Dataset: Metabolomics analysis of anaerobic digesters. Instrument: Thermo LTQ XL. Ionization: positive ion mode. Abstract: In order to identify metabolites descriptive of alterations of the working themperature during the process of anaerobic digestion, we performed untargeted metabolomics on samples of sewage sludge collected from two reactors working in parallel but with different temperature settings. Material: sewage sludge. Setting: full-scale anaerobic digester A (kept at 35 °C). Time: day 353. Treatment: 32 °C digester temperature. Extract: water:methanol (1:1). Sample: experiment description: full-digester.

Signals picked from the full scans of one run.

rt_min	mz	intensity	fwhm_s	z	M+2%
4.99	60.044	3.2e5	6	-	-
4.99	242.113	9.6e3	15	-	-
5.02	59.060	2.6e5	11	-	-
5.02	129.065	1.2e4	9	-	-
5.02	210.079	8.6e3	33	-	-
5.02	409.183	8.3e3	37	-	-
5.04	105.042	1.3e4	23	-	-
5.05	388.254	4.5e4	72	-	-
5.05	274.279	2.1e4	7	-	-
5.05	274.267	2.1e4	12	-	-
5.05	286.106	1.2e4	14	-	-
5.05	512.414	8.5e3	54	-	-
5.05	715.064	7.9e3	11	-	-
5.07	64.015	3.7e5	26	-	-
5.07	69.044	1.8e5	16	-	-
5.07	380.191	1.8e4	11	-	-
5.07	363.164	1.3e4	10	-	-
5.07	172.133	7.7e3	23	-	-
5.08	60.044	3.5e5	16	-	-
5.08	199.038	7.8e3	27	-	-
5.08	113.045	7.5e3	47	-	-
5.10	455.349	1.3e4	13	-	-
5.10	112.895	9.9e3	45	-	-
5.10	371.298	9.5e3	79	-	-
5.12	164.110	2.2e5	17	-	-
5.12	242.080	3.5e4	128	-	-
5.12	251.069	1.1e4	27	-	-
5.15	195.122	1.2e5	4	-	-
5.15	151.096	5.1e4	4	-	-
5.15	74.096	4.9e4	97	-	-
5.15	122.096	2.3e4	6	-	-
5.15	168.123	2.0e4	5	-	-
5.15	244.190	1.6e4	4	-	-
5.15	239.149	1.6e4	6	-	-
5.15	300.201	1.2e4	5	-	-
5.15	141.065	9.7e3	19	-	-
5.16	88.075	2.7e5	4	-	-
5.18	274.281	1.8e4	20	-	-
5.18	289.112	1.0e4	10	-	-
5.18	308.170	8.3e3	17	-	-
5.19	274.267	1.6e4	12	-	-
5.19	286.119	1.3e4	16	-	-
5.21	274.283	9.4e3	16	-	-
5.21	389.257	8.5e3	43	-	-
5.24	143.081	1.6e4	35	-	-
5.24	288.116	1.0e4	15	-	-
5.24	228.195	9.4e3	8	-	-
5.25	326.067	8.5e3	16	-	-
5.25	89.079	8.0e3	18	-	-
5.27	59.060	3.1e5	12	-	-
5.27	198.922	1.7e4	6	-	-
5.28	161.091	1.8e4	22	-	-
5.28	114.091	1.6e4	14	-	-
5.30	175.107	1.4e4	21	-	-
5.30	397.294	1.1e4	20	-	-
5.30	288.117	1.0e4	23	-	-
5.31	64.015	4.0e5	10	-	-
5.31	69.044	2.1e5	6	1	-
5.33	88.075	2.7e5	6	-	-
5.33	307.035	1.1e4	7	-	-
5.33	80.993	1.1e4	17	-	-
5.35	274.267	1.6e4	7	-	-
5.36	69.044	2.0e5	5	-	-
5.36	286.108	1.4e4	8	-	-
5.36	274.282	1.0e4	14	-	-
5.36	408.367	8.0e3	19	-	-
5.38	144.982	1.8e5	34	-	-
5.38	269.106	8.7e3	15	-	-
5.39	414.321	4.2e4	206	-	-
5.39	105.042	1.1e4	27	-	-
5.39	325.072	1.0e4	11	-	-
5.41	177.032	4.6e4	61	-	-
5.41	438.378	1.6e4	6	-	-
5.42	59.060	3.7e5	17	-	-
5.42	164.110	3.3e5	5	-	-
5.42	88.075	2.5e5	3	-	-
5.42	251.077	1.4e4	14	-	-
5.42	145.097	1.3e4	16	-	-
5.44	162.946	1.2e4	21	-	-
5.44	415.324	1.2e4	40	-	-
5.44	268.098	1.2e4	12	-	-
5.47	112.895	1.0e4	20	-	-
5.48	370.295	4.1e4	94	-	-
5.50	88.075	2.5e5	11	-	-
5.50	144.982	2.1e5	6	-	-
5.50	389.062	9.4e3	40	-	-
5.50	570.456	8.1e3	9	-	-
5.50	129.066	7.8e3	12	-	-
5.51	112.050	2.7e5	7	-	-
5.51	137.045	1.8e5	10	-	-
5.51	441.343	3.3e4	23	1	-
5.51	96.922	9.0e3	5	-	-
5.51	452.394	7.9e3	55	-	-
5.53	287.116	1.3e5	41	-	-
5.53	515.243	5.3e4	7	1	-
5.53	181.027	2.1e4	16	-	-
5.53	165.109	1.2e4	6	-	-
5.54	166.072	1.3e4	34	-	-
5.57	269.080	5.5e4	60	1	-
5.57	286.107	1.6e4	17	-	-
